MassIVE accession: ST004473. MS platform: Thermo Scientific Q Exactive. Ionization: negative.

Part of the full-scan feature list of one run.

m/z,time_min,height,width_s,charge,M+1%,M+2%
152.918,13.13,3.9e4,10,-,-,-
180.942,13.13,3.6e4,10,-,-,-
79.957,13.15,3.7e5,8,-,-,-
314.877,13.15,2.6e5,8,-,-,-
103.040,13.15,2.4e5,303,-,-,-
218.905,13.15,1.9e5,10,-,-,-
492.879,13.15,1.4e5,8,-,-,-
143.916,13.15,9.7e4,13,-,-,-
330.842,13.15,6.9e4,7,-,-,-
177.888,13.15,6.0e4,6,-,-,-
129.050,13.15,5.6e4,89,-,-,-
100.960,13.15,5.4e4,6,-,-,-
409.001,13.15,5.4e4,6,-,-,-
114.020,13.15,5.2e4,90,-,-,-
198.884,13.15,5.1e4,6,-,-,-
105.019,13.15,4.7e4,73,-,-,-
197.885,13.18,1.8e5,7,-,-,-
456.808,13.18,1.7e5,10,-,-,-
130.061,13.18,1.3e5,91,-,-,-
127.015,13.18,1.2e5,319,-,-,-
118.009,13.18,1.1e5,21,-,-,-
156.927,13.18,1.1e5,8,-,-,-
116.035,13.18,1.0e5,71,-,-,-
318.827,13.18,8.5e4,8,-,-,-
116.112,13.18,8.1e4,44,-,-,-
317.828,13.18,7.2e4,7,-,-,-
122.022,13.18,7.1e4,28,-,-,-
198.881,13.18,6.8e4,7,-,-,-
338.855,13.18,6.5e4,8,-,-,-
322.830,13.18,6.0e4,7,-,-,-
236.971,13.18,5.8e4,85,-,-,-
176.934,13.18,3.6e4,7,-,-,-
149.047,13.18,3.6e4,21,-,-,-
179.038,13.20,4.2e5,105,-,-,-
270.925,13.20,3.6e5,6,-,-,-
238.891,13.20,1.9e5,13,-,-,-
358.841,13.20,1.8e5,7,-,-,-
283.044,13.20,1.7e5,6,-,-,-
320.828,13.20,1.5e5,7,-,-,-
294.831,13.20,1.4e5,7,-,-,-
